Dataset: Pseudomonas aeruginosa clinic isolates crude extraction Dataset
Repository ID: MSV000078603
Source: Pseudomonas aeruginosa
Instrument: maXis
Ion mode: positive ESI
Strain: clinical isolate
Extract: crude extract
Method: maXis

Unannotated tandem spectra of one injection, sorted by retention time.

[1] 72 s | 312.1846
116.0677|83
213.1155|100
256.8782|35
258.8893|46
260.8844|26
276.9028|48
278.8992|47
294.9142|87
295.9159|26
296.9081|25

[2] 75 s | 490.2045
169.0968|20
186.9805|13
189.0813|21
203.0972|100
217.0780|71
218.0808|24
244.1274|15
305.8851|13
339.1589|16
342.1656|16

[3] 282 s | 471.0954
244.1621|19
245.1667|17
247.0415|100
248.0451|18
327.2252|13
340.2184|24
357.2223|14
379.1131|18
410.8174|17
429.1940|13

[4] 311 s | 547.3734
251.1453|18
260.1585|8
286.1739|9
287.1792|7
304.1866|6
406.3070|6
431.7981|4
463.2921|5
529.3568|10
547.3711|100

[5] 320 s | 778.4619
260.1586|100
261.1607|25
405.0027|5
421.0342|14
422.0335|8
463.0779|7

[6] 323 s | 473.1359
105.0734|4
120.0851|4
149.0657|5
339.0893|5
392.8063|4
403.4703|5
409.1644|100
410.1663|18
411.1775|6
473.1358|52

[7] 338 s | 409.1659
274.1370|19
316.8517|19
321.2026|74
334.8481|31
339.2120|67
340.2186|30
350.8600|20
357.2226|24
358.2296|42
409.1631|100

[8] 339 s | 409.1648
214.9185|20
316.8438|34
321.2007|51
337.0304|18
339.2151|100
340.2202|22
343.1988|23
357.2255|22
370.8710|32
409.1650|58

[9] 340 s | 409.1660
292.8907|23
316.8448|22
321.2034|48
334.8496|21
339.2107|91
340.2182|22
350.8705|19
357.2204|19
370.8718|20
409.1647|100

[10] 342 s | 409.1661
275.0606|15
321.2017|50
339.2145|82
340.2156|32
343.2061|15
350.8741|16
352.8702|18
357.2186|16
370.8755|15
409.1657|100

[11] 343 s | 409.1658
222.9692|14
321.1999|25
322.2053|17
339.2122|100
340.2163|33
352.8585|35
357.2267|15
359.2448|18
370.8798|17
409.1689|73

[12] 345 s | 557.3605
270.1790|68
271.1811|27
272.1940|50
273.1962|17
274.2054|4
280.6972|3
286.1740|100
287.1779|21
288.1881|38
289.1852|4

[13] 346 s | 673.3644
258.1400|9
284.1980|9
286.1723|71
288.1880|74
289.1923|23
381.2454|21
382.2561|9
409.1603|15
527.3062|12
673.3633|100

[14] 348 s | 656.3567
270.1790|100
271.1814|19
272.1939|57
272.2868|4
273.1979|14
274.1726|8
281.1328|7
331.1201|5
409.1685|6
410.1716|4

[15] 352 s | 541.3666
270.1790|57
271.1813|15
272.1944|100
273.1952|22
428.9880|3

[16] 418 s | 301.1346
129.0562|30
205.9756|34
227.0899|100
230.9213|37
245.0726|48
245.0984|81
269.1053|30
296.1982|31
299.2087|37
301.1305|55

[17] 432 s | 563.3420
175.0231|9
181.0367|14
263.0743|10
270.2740|27
293.1670|100
294.1689|20
367.8700|10
379.1600|15
475.4670|10
561.3939|12

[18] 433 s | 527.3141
153.1229|10
286.1714|8
381.2547|10
413.2082|9
509.3037|100
510.3078|61
511.3191|29
512.3302|10
525.3389|9
527.3081|31

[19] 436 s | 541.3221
169.0426|14
211.1262|25
212.1295|15
286.1763|15
357.1766|21
371.1962|28
395.2660|31
397.1852|17
539.3470|24
541.3214|100

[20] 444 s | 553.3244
211.1233|41
313.0899|10
357.1792|32
385.2180|11
407.2664|32
409.2752|10
411.1986|10
535.3179|15
537.3433|17
553.3240|100

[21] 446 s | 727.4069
171.1138|10
300.0721|9
430.1382|9
435.2967|12
511.5123|10
531.2714|17
532.2656|11
557.2709|13
610.8353|9
727.4033|100

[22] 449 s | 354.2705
147.9580|4
159.0662|11
172.0712|8
173.0768|9
186.0878|4
228.1310|6
303.2574|4
344.8605|4
352.2588|11
354.2703|100

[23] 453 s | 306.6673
185.0795|33
209.0808|33
227.0877|58
237.1095|100
245.1008|44
255.1185|88
273.1321|72
291.1380|32
304.1801|42
305.1456|47

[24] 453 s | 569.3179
158.9931|20
229.0591|33
284.1598|40
286.1741|36
287.1859|22
381.2499|28
399.1875|75
401.2002|20
421.2861|22
569.3167|100

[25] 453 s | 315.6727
162.1816|66
170.0938|91
175.0544|62
185.0060|89
209.0800|100
221.0974|75
245.1025|79
259.1115|56
305.1133|93
313.1602|81

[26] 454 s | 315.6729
111.0428|53
120.0198|72
146.0565|63
170.1161|53
174.0525|100
175.0591|53
203.0980|67
227.0892|48
237.1042|61
295.1687|54

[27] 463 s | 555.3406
211.1258|27
270.1772|28
272.1971|35
313.0883|24
357.1816|40
409.2786|34
411.1920|28
537.3348|34
538.3347|39
555.3396|100

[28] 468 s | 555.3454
187.0512|11
266.1489|8
276.1568|9
288.1790|9
409.2753|8
495.3306|9
535.3127|11
537.3339|100
538.3379|35
555.3418|18

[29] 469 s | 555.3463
212.1254|6
242.1431|6
244.1623|7
299.2123|8
313.0940|8
357.1736|7
537.3347|100
538.3423|42
539.3395|15
555.3466|23

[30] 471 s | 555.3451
268.1581|12
270.1812|9
313.0890|11
520.3221|8
536.3019|7
537.3362|100
538.3362|66
539.3474|18
553.3226|10
555.3437|15
